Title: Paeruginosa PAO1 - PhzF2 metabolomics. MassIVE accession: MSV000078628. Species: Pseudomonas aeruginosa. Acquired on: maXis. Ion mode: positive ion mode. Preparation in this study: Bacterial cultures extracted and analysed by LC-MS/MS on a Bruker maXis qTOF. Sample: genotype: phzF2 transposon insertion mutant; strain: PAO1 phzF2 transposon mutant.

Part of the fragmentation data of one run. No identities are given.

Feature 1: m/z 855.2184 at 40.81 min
855.206:100, 371.100:6, 355.070:5, 373.098:4, 356.072:4, 357.069:3, 431.084:3, 374.100:2, 372.104:2, 430.088:2, 358.073:2, 447.116:2, 359.059:1, 361.023:1, 429.084:1, 239.098:1, 297.082:1, 445.116:1.

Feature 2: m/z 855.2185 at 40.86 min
355.069:100, 371.102:82, 356.071:67, 357.070:58, 372.104:57, 223.063:50, 431.089:48, 373.100:46, 446.127:44, 447.119:43, 300.062:32, 299.066:32, 374.099:32, 430.092:28, 445.120:27, 224.072:25, 282.054:25, 297.081:25.

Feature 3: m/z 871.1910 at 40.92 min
871.182:100, 226.953:36, 541.123:20, 359.055:20, 362.923:19, 498.904:17, 467.111:15, 158.966:13, 430.916:13, 566.887:10, 294.938:10, 665.294:9, 447.133:8, 448.092:8, 515.900:8, 641.141:8, 299.061:7, 356.067:7.

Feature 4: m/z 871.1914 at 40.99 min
871.185:100, 226.952:23, 362.928:23, 158.966:13, 433.079:10, 498.903:10, 242.919:7, 432.918:7, 379.048:7, 106.949:7, 285.039:7, 359.063:7, 430.921:7, 634.850:7, 294.938:6, 431.921:6, 541.126:5, 566.884:5.

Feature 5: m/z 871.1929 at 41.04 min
871.182:100, 226.950:47, 541.118:24, 359.059:21, 467.108:15, 158.964:14, 430.918:14, 362.935:12, 433.070:12, 424.922:10, 136.998:10, 615.139:9, 364.931:9, 375.101:9, 449.124:8, 770.841:8, 634.886:6, 294.944:6.

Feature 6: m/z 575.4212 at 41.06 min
575.414:100, 573.408:6, 409.228:3, 298.916:3, 302.188:3, 266.179:2, 270.240:2, 304.136:2, 337.101:2, 500.178:2, 437.237:2, 371.252:2.

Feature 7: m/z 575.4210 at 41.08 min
575.416:100, 437.239:4, 295.143:3, 226.954:3, 573.551:3, 312.291:3, 573.030:3, 129.990:2, 573.404:2.

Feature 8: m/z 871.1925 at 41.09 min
871.185:100, 226.951:32, 541.124:28, 433.077:26, 362.926:18, 294.938:17, 467.100:17, 498.907:12, 566.887:11, 357.066:8, 437.223:8, 618.986:8, 227.972:7, 242.923:7, 244.935:7, 372.142:7, 639.158:7, 359.056:5.

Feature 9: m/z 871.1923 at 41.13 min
871.180:100, 226.952:36, 498.899:26, 430.909:20, 541.124:19, 158.966:15, 467.106:14, 362.922:14, 294.941:13, 433.076:12, 359.057:11, 539.323:9, 211.021:9, 352.967:9, 461.033:8, 634.883:8, 615.154:7, 868.551:6.

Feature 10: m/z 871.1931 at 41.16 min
226.952:100, 541.121:58, 433.082:47, 362.923:32, 359.056:30, 498.898:26, 430.913:25, 702.863:23, 634.875:21, 90.987:17, 294.935:17, 227.952:14, 467.107:14, 507.092:14, 615.132:12.

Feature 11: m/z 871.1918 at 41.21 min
871.182:100, 226.952:41, 541.116:29, 158.963:22, 430.915:22, 294.959:13, 498.901:11, 294.934:10, 433.078:10, 467.106:10, 359.058:9, 856.228:8, 463.878:8, 547.272:7, 465.219:7, 566.877:7, 856.188:7, 615.161:6.

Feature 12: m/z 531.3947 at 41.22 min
531.388:100, 158.963:4, 226.953:3, 529.383:2, 107.074:1, 478.183:1, 133.070:1, 426.300:1, 529.348:1, 267.138:1, 400.992:1, 141.113:1, 159.967:1, 322.186:1, 337.164:1, 393.208:1, 463.334:1, 294.950:1.

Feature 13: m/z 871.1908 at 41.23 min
871.184:100, 226.953:47, 359.060:19, 433.072:18, 541.129:17, 362.927:15, 467.107:13, 294.942:12, 430.916:12, 498.903:9, 615.158:9, 289.176:9, 326.990:8, 566.896:8, 432.903:8, 385.232:7, 158.967:7, 434.072:5.

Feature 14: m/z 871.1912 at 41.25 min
871.184:100, 226.951:22, 541.122:19, 359.056:16, 430.916:15, 158.968:12, 467.103:12, 433.078:11, 362.929:10, 227.956:9, 410.166:8, 120.990:8, 273.190:8, 294.934:8, 239.096:7, 345.237:7, 702.886:7, 498.890:7.

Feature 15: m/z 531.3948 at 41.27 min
531.389:100, 226.953:3, 158.963:3, 298.914:1, 333.157:1, 467.208:1, 496.327:1, 529.372:1.

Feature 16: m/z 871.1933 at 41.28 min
871.183:100, 226.953:39, 541.128:32, 359.061:22, 467.106:21, 433.074:18, 498.909:18, 227.951:13, 362.933:13, 294.939:12, 430.917:12, 431.919:11, 265.960:9, 385.259:8, 528.299:8, 158.962:7, 566.899:6, 634.897:5.

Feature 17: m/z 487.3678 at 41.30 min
487.361:100, 485.347:3, 146.981:1, 420.347:1, 478.426:1, 483.108:1, 321.149:1, 484.947:1.

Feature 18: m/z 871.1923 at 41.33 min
226.951:100, 430.913:78, 158.965:60, 362.928:52, 541.118:50, 294.933:40, 498.902:35, 359.052:34, 433.075:28, 426.130:27, 256.965:24, 309.986:24, 221.083:23, 772.910:22, 467.104:19, 566.894:19.

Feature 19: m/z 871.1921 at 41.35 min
871.180:100, 226.949:31, 541.117:21, 362.927:20, 359.059:18, 430.910:16, 433.072:13, 498.899:12, 467.103:10, 90.977:9, 770.842:8, 158.969:8, 542.137:8, 615.128:8, 136.997:7, 702.877:5.

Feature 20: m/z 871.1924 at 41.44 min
226.950:100, 362.923:47, 430.906:43, 541.116:31, 498.913:30, 433.077:29, 566.889:27, 227.954:25, 353.073:24, 299.203:23, 735.166:21, 359.061:20, 158.957:19, 498.880:18, 294.943:17, 435.171:17, 467.102:16, 634.886:14.

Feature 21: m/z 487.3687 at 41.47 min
421.222:100, 349.176:69, 485.333:64, 189.010:58, 197.985:58, 226.941:58, 275.114:58, 443.336:58, 158.966:47, 485.252:39.

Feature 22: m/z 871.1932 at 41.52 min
430.917:100, 226.951:79, 541.115:46, 433.072:43, 467.097:43, 158.962:39, 359.056:37, 188.966:31, 615.120:29, 651.848:28, 137.004:26, 431.910:25, 374.105:24, 363.911:23, 838.834:23, 320.170:22, 327.033:22, 784.431:22.

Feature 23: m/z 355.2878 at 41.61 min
314.334:100.

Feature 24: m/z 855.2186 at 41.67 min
355.071:100, 357.068:93, 371.102:84, 356.067:77, 372.100:75, 373.100:74, 448.119:57, 430.088:52, 429.089:44, 299.064:43, 446.117:41, 447.118:36, 358.068:35, 445.115:35, 431.090:34, 360.029:28, 221.080:27, 282.048:27.

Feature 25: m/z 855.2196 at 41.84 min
357.069:100, 371.103:74, 356.071:73, 372.100:65, 167.054:59, 362.938:59, 299.059:55, 373.103:55, 226.956:54, 297.084:53, 374.098:52, 446.876:48, 447.116:48, 242.919:44, 359.029:44, 445.127:43, 431.091:42, 224.067:41.

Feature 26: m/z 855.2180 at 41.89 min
355.072:100, 226.952:94, 371.100:80, 362.922:67, 356.072:56, 373.100:55, 358.065:51, 431.084:44, 430.914:42, 429.090:40, 299.071:36, 359.029:36, 449.110:36, 357.066:34, 372.101:34, 445.115:31, 158.967:27, 244.928:27.

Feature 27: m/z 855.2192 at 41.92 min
855.207:100, 355.072:7, 357.065:7, 226.951:5, 431.092:5, 372.101:5, 373.099:4, 371.102:4, 223.069:4, 281.042:3, 566.895:3, 358.065:3, 430.086:3, 147.070:3, 447.110:3, 356.072:3, 429.086:2, 446.117:2.

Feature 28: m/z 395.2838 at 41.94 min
393.210:100, 211.129:9, 363.219:7, 327.229:6, 261.132:5, 267.143:5.

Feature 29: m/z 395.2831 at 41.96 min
393.211:100, 211.129:13, 150.087:5, 158.965:5, 187.110:5, 259.067:5, 380.319:5.

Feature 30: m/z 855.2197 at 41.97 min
355.069:100, 371.101:80, 356.068:69, 357.072:62, 447.113:57, 373.101:52, 226.952:47, 299.058:45, 430.911:39, 431.086:39, 283.055:36, 372.106:33, 184.068:31, 432.094:31, 358.078:30, 360.029:30, 430.088:30, 224.074:28.

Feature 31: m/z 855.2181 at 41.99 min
378.901:100, 226.952:79, 356.067:67, 430.911:65, 299.073:58, 355.071:54, 359.068:53, 374.105:53, 281.051:51, 447.908:46, 224.058:44, 221.092:42, 184.077:40, 301.068:40, 446.892:40, 447.133:40, 283.052:39, 431.077:39.

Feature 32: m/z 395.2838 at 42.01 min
393.208:100, 216.931:7, 211.132:7, 281.173:6, 354.275:6.

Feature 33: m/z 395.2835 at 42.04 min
393.211:100, 211.131:14, 302.263:8, 329.178:8, 381.321:6, 379.316:6, 393.315:5.

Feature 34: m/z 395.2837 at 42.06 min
393.210:100, 211.130:17, 122.922:7, 203.048:7, 158.961:6, 207.142:6, 311.130:4.

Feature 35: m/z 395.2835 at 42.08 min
393.208:100, 211.130:10, 223.086:7, 310.301:7, 281.166:6, 377.278:6, 149.029:6, 283.110:6, 313.137:6, 393.393:6, 393.297:4.

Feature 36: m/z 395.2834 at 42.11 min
393.207:100, 207.135:5, 267.153:5, 281.163:4, 211.126:4, 379.307:3.

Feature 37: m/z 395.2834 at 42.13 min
393.210:100, 281.173:7, 211.132:7, 214.233:7, 393.125:6, 379.305:6.

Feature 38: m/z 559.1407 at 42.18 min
356.075:100, 302.056:83, 287.002:71, 226.953:69, 149.024:67, 248.983:52, 345.005:50, 285.111:48, 355.158:48, 423.224:46, 355.066:44, 209.032:40, 299.052:40, 301.057:40, 357.065:40, 557.470:37, 223.062:35, 358.087:35.

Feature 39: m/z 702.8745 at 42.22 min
226.951:100, 294.939:16, 362.924:16, 158.964:12, 227.954:6, 430.911:4, 90.976:3, 355.068:3, 120.972:2, 363.933:2.

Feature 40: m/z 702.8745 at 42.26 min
226.951:100, 362.926:15, 294.937:14, 158.964:12, 363.928:5, 227.954:4, 228.955:4, 430.913:4, 498.892:3, 296.993:3, 364.945:2, 659.280:2.

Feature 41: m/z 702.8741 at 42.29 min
226.951:100, 362.925:30, 294.937:24, 158.963:24, 430.915:9, 227.955:6, 381.254:3, 432.945:3, 295.951:3, 179.114:2, 415.933:2, 282.053:2, 362.404:2, 364.930:2, 503.293:2, 160.966:2, 227.146:2, 327.103:2.

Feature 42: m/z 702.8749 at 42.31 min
226.951:100, 158.965:20, 362.925:16, 294.939:11, 430.913:9, 227.956:5, 363.931:3, 431.919:2, 364.933:2.

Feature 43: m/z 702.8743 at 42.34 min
226.951:100, 362.926:26, 158.962:20, 294.938:12, 430.912:11, 227.955:6, 228.953:5, 295.945:4, 363.929:4, 364.926:3, 471.325:3, 431.903:3, 296.938:3, 453.310:3, 145.959:2, 358.801:2, 364.971:2, 248.945:2.

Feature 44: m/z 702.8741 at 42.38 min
226.951:100, 294.938:24, 158.963:23, 362.924:21, 430.920:6, 227.953:6, 228.954:5, 90.975:5, 363.932:4, 244.162:3, 227.988:3, 339.260:2, 377.324:2, 448.312:2, 457.277:2, 504.310:2, 159.970:2, 296.684:2.

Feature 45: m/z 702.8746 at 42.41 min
226.951:100, 362.924:23, 294.936:22, 158.963:22, 430.910:7, 227.957:5, 228.953:5, 295.934:3, 357.060:3, 565.512:3, 173.789:2, 364.936:2, 380.249:2, 196.076:2, 216.948:2, 431.085:2, 487.898:2.

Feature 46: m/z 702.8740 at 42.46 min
226.950:100, 158.963:23, 362.925:22, 294.938:19, 430.911:12, 227.953:6, 363.936:4, 431.919:4, 333.219:4, 295.949:3, 313.178:3, 553.364:3, 642.521:3, 160.968:3, 228.249:3, 186.121:2, 501.291:2, 364.923:2.

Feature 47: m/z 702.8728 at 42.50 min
226.951:100, 294.938:20, 362.925:20, 158.964:14, 430.908:9, 227.951:5, 167.105:3, 659.282:3, 228.951:2, 326.283:2, 352.879:2, 670.406:2, 200.950:2, 265.169:2, 334.199:2.

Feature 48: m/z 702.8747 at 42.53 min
226.950:100, 362.926:28, 294.937:19, 158.964:18, 430.915:9, 227.953:4, 228.961:3, 159.973:3, 174.104:2, 435.177:2.

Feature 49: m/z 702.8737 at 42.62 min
226.952:100, 158.963:20, 294.938:20, 362.925:18, 430.913:9, 227.954:4, 228.962:4, 569.307:3, 159.965:3, 566.883:3, 363.928:2, 567.307:2, 635.481:2, 175.137:2.

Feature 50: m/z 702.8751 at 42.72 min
226.953:100, 158.963:15, 362.926:14, 227.953:11, 294.939:10, 430.913:6, 364.936:3, 498.903:3, 228.956:2, 379.183:2, 566.901:2.

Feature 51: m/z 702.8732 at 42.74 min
226.952:100, 158.965:21, 362.928:20, 294.938:18, 430.915:12, 227.959:6, 363.927:4, 660.298:3, 364.935:3, 352.236:2, 467.147:2.

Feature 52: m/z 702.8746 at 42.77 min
226.953:100, 294.937:16, 362.927:15, 158.963:15, 430.915:9, 498.901:4, 295.941:3, 228.960:3, 227.962:3, 364.935:3, 432.917:2, 566.891:2.

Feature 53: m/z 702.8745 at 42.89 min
226.953:100, 158.965:24, 362.930:20, 294.939:18, 430.914:10, 227.956:8, 228.958:5, 431.917:4, 90.979:3, 566.911:3, 699.642:3, 222.117:2, 687.624:2, 699.411:2, 123.042:2, 435.276:2, 225.042:2, 420.299:2.

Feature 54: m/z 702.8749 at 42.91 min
226.953:100, 362.929:19, 158.965:19, 294.942:17, 227.958:6, 430.918:6, 363.934:4, 295.932:3, 202.955:2, 228.957:2, 498.902:2, 149.069:2.

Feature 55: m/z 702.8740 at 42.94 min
226.952:100, 362.930:23, 294.941:18, 158.964:14, 430.918:9, 227.957:5, 228.958:3, 90.983:2, 363.935:2, 505.440:2, 364.928:2.

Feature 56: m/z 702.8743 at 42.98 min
226.953:100, 158.965:22, 294.941:19, 362.928:15, 430.920:7, 227.958:7, 295.944:3, 294.837:2, 296.940:2, 447.382:2, 272.261:2, 432.994:2, 90.979:2, 167.055:2.

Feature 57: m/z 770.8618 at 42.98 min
226.952:100, 362.929:33, 294.939:14, 430.913:12, 158.965:11, 498.903:5, 431.926:4, 768.170:4, 227.961:4, 566.891:4, 769.157:3, 363.925:3, 699.374:2, 295.942:2, 242.936:2, 365.103:2, 432.957:2, 193.085:2.

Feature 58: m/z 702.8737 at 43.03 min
226.953:100, 294.941:20, 158.964:19, 362.926:18, 430.919:12, 227.956:6, 363.929:3, 431.010:2, 99.048:2, 186.128:2, 498.904:2.

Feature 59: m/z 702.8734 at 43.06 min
226.954:100, 294.939:20, 158.964:16, 362.929:15, 227.957:6, 228.957:4, 430.916:3, 363.929:3, 498.908:3, 123.081:2, 565.299:2.

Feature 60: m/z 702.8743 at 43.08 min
226.953:100, 362.927:22, 294.941:20, 158.966:14, 227.957:5, 430.915:5, 498.910:4, 363.928:4, 159.966:3, 431.913:3, 228.960:3, 659.313:2, 310.173:2, 499.202:2, 226.827:2.

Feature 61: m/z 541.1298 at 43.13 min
541.122:100, 135.003:13, 226.954:5, 536.963:4, 158.968:4, 299.066:4, 197.976:4, 200.952:4, 286.010:4, 132.986:3, 148.067:3, 291.158:3, 129.992:3, 151.040:3, 225.052:3, 285.056:3, 301.071:3, 356.282:3.

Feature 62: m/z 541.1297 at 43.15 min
541.123:100, 135.003:9, 226.951:5, 223.063:5, 167.053:5, 283.050:4, 129.988:3, 259.146:3, 345.003:3, 302.064:3, 148.068:3, 150.041:3, 156.016:3, 416.144:3, 506.107:3, 203.066:3, 339.150:3, 455.298:2.

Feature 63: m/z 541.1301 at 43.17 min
541.123:100, 149.049:10, 135.003:6, 226.961:4, 301.056:4, 302.065:4, 417.045:3, 130.994:3, 197.984:3, 152.048:3, 266.995:3, 437.241:3, 129.985:3, 147.070:3, 256.833:3, 259.136:3, 136.004:2, 158.967:2.

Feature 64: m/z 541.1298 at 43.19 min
541.124:100, 226.956:5, 135.002:4, 132.990:4, 158.964:4, 299.059:4, 417.032:4, 300.069:3, 200.955:3, 302.056:3, 328.972:3, 285.061:2, 148.068:2, 123.040:2, 261.123:2, 150.059:2, 239.099:2, 526.587:2.

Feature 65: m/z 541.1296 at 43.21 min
541.123:100, 158.963:4, 111.118:3, 129.987:3, 135.003:3, 346.975:3, 299.064:2, 147.068:2, 302.078:2, 361.031:2, 494.420:2, 301.057:2, 281.045:2, 539.253:2, 168.041:2, 270.979:2, 348.975:2, 265.960:2.

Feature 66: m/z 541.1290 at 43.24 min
541.124:100, 135.003:6, 149.049:3, 200.966:3, 226.037:2, 282.063:2, 523.412:2, 129.992:2, 150.068:2, 167.053:2, 203.060:2, 304.325:2, 270.979:2, 345.988:2, 130.994:2, 131.105:2, 539.039:2, 539.258:2.

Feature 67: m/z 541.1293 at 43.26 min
541.125:100, 135.003:2, 200.955:2, 300.068:2, 149.043:2, 158.965:2, 268.942:2, 437.275:2, 202.011:1, 302.066:1, 394.170:1, 90.974:1, 151.052:1, 266.167:1, 270.974:1, 303.057:1, 418.037:1, 226.956:1.

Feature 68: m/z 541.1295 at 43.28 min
541.125:100, 135.005:5, 158.964:3, 265.963:3, 200.957:2, 300.068:2, 529.438:2, 242.936:2, 510.703:2, 141.982:2, 269.088:2, 225.049:2, 539.435:2, 301.058:2, 140.962:1, 222.091:1, 281.049:1, 226.949:1.

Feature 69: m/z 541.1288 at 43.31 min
541.123:100, 135.004:3, 300.062:3, 301.057:3, 158.964:3, 270.974:2, 226.950:2, 417.042:2, 226.073:2, 227.040:2, 345.980:2, 239.087:2, 299.060:2, 221.971:2, 169.056:2, 344.001:2, 473.292:2, 283.047:1.

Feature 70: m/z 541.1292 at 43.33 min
541.124:100, 301.057:3, 135.004:2, 226.955:2, 300.061:2, 200.959:2, 299.058:2, 149.047:2, 270.976:1, 281.056:1, 418.043:1, 153.020:1, 282.049:1, 106.949:1, 192.133:1, 227.045:1, 360.025:1, 202.987:1.

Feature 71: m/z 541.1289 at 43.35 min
541.124:100, 129.990:3, 301.059:2, 300.067:2, 302.061:2, 283.053:2, 385.178:1, 270.980:1, 137.008:1, 299.065:1, 417.036:1, 149.045:1, 242.004:1, 282.054:1, 406.198:1, 538.407:1, 197.984:1, 221.179:1.

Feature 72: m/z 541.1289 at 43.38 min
541.123:100, 135.005:3, 150.051:2, 165.090:2, 129.991:1, 270.987:1, 539.286:1, 167.056:1, 301.058:1, 300.066:1, 361.032:1, 149.049:1, 283.052:1, 158.965:1, 343.024:1, 299.062:1, 327.969:1, 337.066:1.

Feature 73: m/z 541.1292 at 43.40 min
541.124:100, 283.051:2, 135.003:1, 147.064:1, 281.060:1, 299.061:1, 418.040:1, 200.954:1, 361.025:1, 300.066:1, 301.059:1, 150.093:1, 272.971:1, 168.057:1, 148.068:1, 225.066:1, 336.173:1, 539.368:1.

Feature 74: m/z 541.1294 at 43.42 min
541.124:100, 135.004:2, 301.063:2, 300.067:2, 167.061:2, 129.987:2, 299.057:2, 283.052:1, 360.030:1, 151.037:1, 539.270:1, 168.052:1, 169.055:1, 270.980:1, 301.098:1, 469.304:1, 526.574:1, 539.039:1.
